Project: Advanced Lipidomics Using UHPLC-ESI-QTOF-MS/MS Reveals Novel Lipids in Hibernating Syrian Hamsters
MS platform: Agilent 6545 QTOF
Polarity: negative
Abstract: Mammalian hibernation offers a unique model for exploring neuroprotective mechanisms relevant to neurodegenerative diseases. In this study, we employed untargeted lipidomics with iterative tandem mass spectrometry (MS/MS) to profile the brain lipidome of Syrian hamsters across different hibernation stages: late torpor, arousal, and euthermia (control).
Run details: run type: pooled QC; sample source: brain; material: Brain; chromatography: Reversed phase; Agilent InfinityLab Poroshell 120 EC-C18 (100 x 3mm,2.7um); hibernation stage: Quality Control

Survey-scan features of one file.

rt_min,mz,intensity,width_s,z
12.49,808.610,9.3e2,2,-
12.49,859.687,4.3e3,3,1
12.49,1521.975,1.9e3,4,1
12.49,798.637,1.8e3,5,1
12.49,862.662,1.3e3,3,1
12.49,809.580,1.3e3,66,-
12.49,835.642,1.1e3,3,-
12.50,877.670,1.9e3,4,1
12.50,828.648,1.8e3,3,1
12.50,910.652,8.9e2,22,1
12.52,1032.799,1.7e3,3,1
12.53,294.179,1.3e3,65,-
12.53,789.627,1.1e3,145,-
12.53,635.597,1.1e3,8,-
12.54,1449.977,3.3e3,4,1
12.54,743.620,2.7e3,6,1
12.54,1471.960,2.5e3,4,1
12.54,1553.963,9.9e2,2,1
12.54,705.602,2.2e3,4,1
12.54,679.587,1.7e3,4,-
12.54,199.169,1.5e3,196,-
12.55,1475.993,3.3e3,4,1
12.55,1497.975,2.4e3,3,1
12.55,583.544,1.1e3,3,-
12.55,901.698,8.7e2,2,-
12.56,1580.983,8.4e2,2,-
12.57,1399.963,1.6e3,4,1
12.57,697.599,1.5e3,3,1
12.57,1421.945,1.1e3,3,1
12.58,723.613,3.9e3,4,1
12.58,752.569,1.7e3,90,-
12.58,749.629,1.6e3,3,1
12.58,1044.834,8.3e2,5,1
12.59,1425.978,2.5e3,3,1
12.59,780.707,2.7e3,4,1
12.59,1447.960,1.8e3,3,1
12.59,783.683,9.7e2,5,-
12.60,482.297,1.9e3,43,-
12.60,930.715,1.5e3,7,1
12.60,470.301,1.3e3,5,-
12.60,607.566,1.3e3,17,-
12.60,764.637,9.3e2,3,-
12.61,779.591,6.1e3,84,-
12.61,713.641,2.0e3,4,1
12.61,1451.992,1.9e3,5,1
12.61,1474.978,1.4e3,3,-
12.61,443.258,1.3e3,46,-
12.61,686.620,1.2e3,3,-
12.61,756.662,1.2e3,7,-
12.62,807.671,2.5e3,10,1
12.62,755.651,1.0e3,8,-
12.62,1006.827,9.7e2,6,1
12.62,838.672,8.1e2,3,-
12.62,194.081,7.9e2,25,-
12.63,757.666,2.7e3,4,1
12.63,730.644,1.7e3,5,1
12.63,694.669,1.1e3,4,1
12.63,787.676,9.6e2,4,-
12.63,760.657,9.4e2,4,-
12.63,725.642,8.4e2,4,-
12.64,680.654,1.9e3,4,1
12.64,812.652,1.8e3,4,1
12.64,1502.006,1.6e3,8,1
12.64,692.655,1.1e3,4,-
12.64,1523.991,9.3e2,3,1
12.64,743.650,9.0e2,12,-
12.64,510.350,7.9e2,113,-
12.64,722.665,3.2e3,4,1
12.64,117.018,8.5e2,10,-
12.66,456.280,1.3e3,49,-
12.67,753.566,1.8e3,86,-
12.67,120.039,1.1e3,46,-
12.68,1020.835,4.6e3,4,1
12.68,1046.851,1.2e3,4,1
12.69,994.819,4.4e3,3,1
12.69,695.575,2.8e3,4,1
12.69,470.300,1.2e3,4,-
12.69,992.804,1.2e3,3,1
12.69,1018.819,1.2e3,4,1
12.69,475.173,8.9e2,51,-
12.69,669.558,4.1e3,4,1
12.69,325.149,1.2e3,49,-
12.69,337.310,8.7e2,4,-
12.70,745.634,1.9e3,4,-
12.70,309.279,1.0e3,5,-
12.70,966.788,8.6e2,3,-
12.71,1478.007,2.2e3,6,1
12.71,1499.991,1.7e3,4,1
12.71,821.686,1.6e3,19,1
12.71,471.280,1.2e3,52,-
12.71,649.613,9.2e2,12,1
12.72,763.645,3.9e3,4,1
12.72,269.211,2.0e3,367,-
12.72,288.994,8.0e2,161,-
12.73,711.614,5.6e3,3,1
12.73,713.585,1.8e3,4,1
12.73,338.238,1.1e3,56,-
12.73,687.569,1.1e3,3,-
12.74,470.277,3.3e3,74,-
12.74,766.692,8.0e2,10,-
